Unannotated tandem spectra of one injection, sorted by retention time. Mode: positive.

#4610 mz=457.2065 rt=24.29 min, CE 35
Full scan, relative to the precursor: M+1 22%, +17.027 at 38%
  mz:191.2426 ab:43
  mz:209.1105 ab:17
  mz:335.1542 ab:2
  mz:395.2247 ab:3
  mz:403.0739 ab:4
  mz:421.1172 ab:19
  mz:438.9401 ab:100
  mz:448.1155 ab:2

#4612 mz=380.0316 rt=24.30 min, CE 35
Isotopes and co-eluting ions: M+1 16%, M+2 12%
  mz:311.8809 ab:100

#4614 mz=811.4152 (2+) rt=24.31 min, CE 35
  mz:666.3399 ab:15
  mz:680.2432 ab:51
  mz:680.9886 ab:15
  mz:722.7924 ab:11
  mz:736.8185 ab:100
  mz:737.5802 ab:28
  mz:788.5105 ab:23
  mz:802.1608 ab:6
  mz:1066.5071 ab:8
  mz:1164.6829 ab:10
  mz:1165.5264 ab:12
  mz:1166.5789 ab:7
  mz:1221.6116 ab:5
  mz:1222.5859 ab:7

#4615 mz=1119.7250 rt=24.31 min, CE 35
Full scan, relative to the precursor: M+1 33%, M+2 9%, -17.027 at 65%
  mz:407.4485 ab:87
  mz:499.3108 ab:38
  mz:618.5530 ab:49
  mz:774.0436 ab:41
  mz:791.1864 ab:54
  mz:796.4652 ab:31
  mz:859.2367 ab:31
  mz:927.5046 ab:63
  mz:940.4307 ab:40
  mz:959.7267 ab:49
  mz:990.2141 ab:41
  mz:1055.3721 ab:76
  mz:1087.7454 ab:84
  mz:1102.4651 ab:100

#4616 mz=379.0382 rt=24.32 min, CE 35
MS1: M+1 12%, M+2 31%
  mz:310.0327 ab:34
  mz:310.9901 ab:100

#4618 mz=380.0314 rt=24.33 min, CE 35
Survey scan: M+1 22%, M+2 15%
  mz:311.9692 ab:100

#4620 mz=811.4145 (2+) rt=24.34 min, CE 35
  mz:666.3781 ab:16
  mz:680.1760 ab:55
  mz:680.9763 ab:13
  mz:723.0890 ab:16
  mz:736.7010 ab:100
  mz:737.4814 ab:35
  mz:788.2237 ab:17
  mz:788.9689 ab:8
  mz:1065.5225 ab:6
  mz:1066.5996 ab:6
  mz:1164.5056 ab:12
  mz:1165.5935 ab:18
  mz:1166.5833 ab:6
  mz:1222.5786 ab:9

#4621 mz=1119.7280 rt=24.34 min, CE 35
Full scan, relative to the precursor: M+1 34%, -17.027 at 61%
  mz:339.3731 ab:22
  mz:409.1243 ab:13
  mz:593.5393 ab:42
  mz:629.4943 ab:37
  mz:877.1915 ab:65
  mz:889.0768 ab:60
  mz:895.1538 ab:54
  mz:957.4845 ab:18
  mz:986.3367 ab:22
  mz:988.7852 ab:29
  mz:991.5325 ab:36
  mz:1005.7634 ab:100
  mz:1055.2257 ab:14
  mz:1059.9763 ab:31

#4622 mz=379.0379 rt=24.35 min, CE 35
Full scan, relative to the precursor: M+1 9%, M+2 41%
  mz:310.1410 ab:41
  mz:311.0047 ab:100

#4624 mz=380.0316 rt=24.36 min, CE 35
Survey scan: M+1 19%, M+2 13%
  mz:311.9793 ab:100

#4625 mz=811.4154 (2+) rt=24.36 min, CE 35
  mz:666.4897 ab:12
  mz:680.3939 ab:68
  mz:722.7927 ab:18
  mz:723.6686 ab:7
  mz:728.0821 ab:8
  mz:736.6906 ab:100
  mz:737.4493 ab:36
  mz:788.3095 ab:20
  mz:788.9156 ab:7
  mz:1065.4463 ab:7
  mz:1066.4539 ab:7
  mz:1164.5082 ab:11
  mz:1165.5087 ab:18
  mz:1222.6786 ab:10

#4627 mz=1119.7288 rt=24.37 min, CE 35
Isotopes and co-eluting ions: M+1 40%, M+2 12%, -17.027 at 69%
  mz:486.3261 ab:31
  mz:599.1855 ab:30
  mz:609.1952 ab:31
  mz:649.5073 ab:82
  mz:826.8737 ab:45
  mz:828.0234 ab:38
  mz:956.9921 ab:40
  mz:962.1187 ab:32
  mz:972.3550 ab:75
  mz:1055.3204 ab:54
  mz:1069.3021 ab:100
  mz:1078.5831 ab:79
  mz:1101.0704 ab:74
  mz:1102.1713 ab:55

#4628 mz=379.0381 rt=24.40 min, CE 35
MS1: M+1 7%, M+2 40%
  mz:309.9962 ab:31
  mz:310.9741 ab:100

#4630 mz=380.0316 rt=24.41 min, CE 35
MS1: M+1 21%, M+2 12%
  mz:311.9019 ab:100

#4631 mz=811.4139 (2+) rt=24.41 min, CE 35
  mz:666.1347 ab:13
  mz:680.0986 ab:39
  mz:680.9424 ab:13
  mz:722.6446 ab:13
  mz:728.1187 ab:5
  mz:736.6523 ab:100
  mz:737.5277 ab:21
  mz:788.0983 ab:19
  mz:788.8359 ab:6
  mz:793.6295 ab:8
  mz:1065.4489 ab:8
  mz:1164.5353 ab:13
  mz:1165.5551 ab:13
  mz:1221.5865 ab:6

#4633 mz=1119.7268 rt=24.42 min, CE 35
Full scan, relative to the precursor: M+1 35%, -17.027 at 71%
  mz:486.1032 ab:17
  mz:634.4203 ab:21
  mz:636.1798 ab:20
  mz:649.0890 ab:27
  mz:727.0369 ab:18
  mz:757.3221 ab:16
  mz:762.1674 ab:45
  mz:895.2867 ab:33
  mz:939.6302 ab:36
  mz:944.3619 ab:100
  mz:1008.7219 ab:31
  mz:1025.5735 ab:37
  mz:1039.9519 ab:54
  mz:1100.7899 ab:34

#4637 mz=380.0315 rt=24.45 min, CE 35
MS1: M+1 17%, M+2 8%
  mz:311.9381 ab:100

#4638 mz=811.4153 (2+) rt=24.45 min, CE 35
  mz:666.5054 ab:15
  mz:680.2225 ab:46
  mz:680.9946 ab:13
  mz:722.7911 ab:9
  mz:728.0768 ab:7
  mz:736.7659 ab:100
  mz:737.5083 ab:34
  mz:788.4456 ab:19
  mz:801.9809 ab:5
  mz:1066.4531 ab:6
  mz:1164.5742 ab:7
  mz:1165.5348 ab:19
  mz:1166.5009 ab:7
  mz:1222.4744 ab:6

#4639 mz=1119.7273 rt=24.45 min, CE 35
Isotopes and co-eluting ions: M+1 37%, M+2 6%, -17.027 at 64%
  mz:588.1414 ab:26
  mz:777.2469 ab:24
  mz:809.1737 ab:12
  mz:858.3358 ab:100
  mz:872.9957 ab:19
  mz:921.4397 ab:50
  mz:932.5756 ab:32
  mz:939.3235 ab:36
  mz:948.6277 ab:43
  mz:1043.1912 ab:50
  mz:1055.3289 ab:40
  mz:1069.3702 ab:70
  mz:1083.3220 ab:55
  mz:1101.3123 ab:51

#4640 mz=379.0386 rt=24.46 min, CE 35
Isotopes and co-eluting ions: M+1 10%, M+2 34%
  mz:309.9825 ab:32
  mz:310.9650 ab:100

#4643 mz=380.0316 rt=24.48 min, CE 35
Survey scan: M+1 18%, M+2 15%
  mz:311.9352 ab:100

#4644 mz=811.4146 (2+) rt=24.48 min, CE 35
  mz:666.1680 ab:16
  mz:680.1597 ab:72
  mz:680.9580 ab:15
  mz:722.7377 ab:16
  mz:736.4285 ab:72
  mz:737.0941 ab:100
  mz:788.2255 ab:28
  mz:788.9404 ab:10
  mz:793.7493 ab:15
  mz:1066.5010 ab:7
  mz:1164.5586 ab:17
  mz:1165.5765 ab:20
  mz:1166.5531 ab:8
  mz:1221.8259 ab:8

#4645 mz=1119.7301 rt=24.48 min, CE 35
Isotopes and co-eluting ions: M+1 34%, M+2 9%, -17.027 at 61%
  mz:631.5398 ab:33
  mz:756.1199 ab:84
  mz:781.4155 ab:45
  mz:783.3497 ab:38
  mz:794.3048 ab:90
  mz:827.9938 ab:88
  mz:953.8196 ab:48
  mz:985.2625 ab:55
  mz:1045.3186 ab:56
  mz:1055.1755 ab:50
  mz:1065.4425 ab:24
  mz:1083.6362 ab:100
  mz:1101.4268 ab:29
  mz:1105.4115 ab:22

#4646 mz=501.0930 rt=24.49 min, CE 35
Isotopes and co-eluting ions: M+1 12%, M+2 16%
  mz:243.0451 ab:7
  mz:371.9798 ab:100
  mz:426.0544 ab:5

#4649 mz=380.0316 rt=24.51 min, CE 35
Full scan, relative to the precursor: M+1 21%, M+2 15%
  mz:311.9152 ab:100

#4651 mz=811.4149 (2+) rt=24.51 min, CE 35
  mz:666.0904 ab:12
  mz:679.7551 ab:24
  mz:680.4540 ab:37
  mz:722.7218 ab:14
  mz:736.6087 ab:100
  mz:737.4747 ab:24
  mz:788.2050 ab:16
  mz:788.9799 ab:6
  mz:793.6282 ab:9
  mz:1065.4910 ab:8
  mz:1066.4418 ab:6
  mz:1164.5118 ab:17
  mz:1165.5524 ab:14
  mz:1221.5139 ab:6

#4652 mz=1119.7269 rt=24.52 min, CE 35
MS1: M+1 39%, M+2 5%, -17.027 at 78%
  mz:371.9379 ab:23
  mz:546.3635 ab:18
  mz:602.3914 ab:26
  mz:664.6433 ab:26
  mz:828.5426 ab:39
  mz:939.1073 ab:100
  mz:956.6696 ab:65
  mz:984.1868 ab:30
  mz:985.2485 ab:31
  mz:1062.0409 ab:27
  mz:1078.0889 ab:27
  mz:1087.0942 ab:39
  mz:1091.4927 ab:19
  mz:1101.4312 ab:44

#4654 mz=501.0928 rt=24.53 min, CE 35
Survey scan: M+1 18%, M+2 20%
  mz:243.0597 ab:7
  mz:297.0487 ab:2
  mz:371.9976 ab:100
  mz:426.1025 ab:5

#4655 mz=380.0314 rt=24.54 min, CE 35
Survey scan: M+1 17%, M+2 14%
  mz:311.9230 ab:100

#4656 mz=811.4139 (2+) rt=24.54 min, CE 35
  mz:666.5250 ab:12
  mz:679.8076 ab:32
  mz:680.4393 ab:55
  mz:722.6992 ab:19
  mz:736.3340 ab:77
  mz:737.0244 ab:100
  mz:787.8676 ab:15
  mz:788.5806 ab:20
  mz:793.6754 ab:11
  mz:801.8466 ab:10
  mz:1065.5405 ab:10
  mz:1164.5579 ab:25
  mz:1165.5560 ab:21
  mz:1221.5806 ab:12

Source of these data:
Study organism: Brassica oleracea var. capitata
Instrument: LTQ-FT (Thermo Fisher Scientific)
This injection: tissue: leaf; cultivar: K7-705; organism: Brassica oleracea var. capitata
Title: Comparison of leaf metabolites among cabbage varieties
